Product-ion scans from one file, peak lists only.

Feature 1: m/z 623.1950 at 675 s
117.937	49
119.934	33
142.903	27
179.929	41
181.926	38
187.875	41
189.872	53
222.843	67
224.840	100
226.837	66
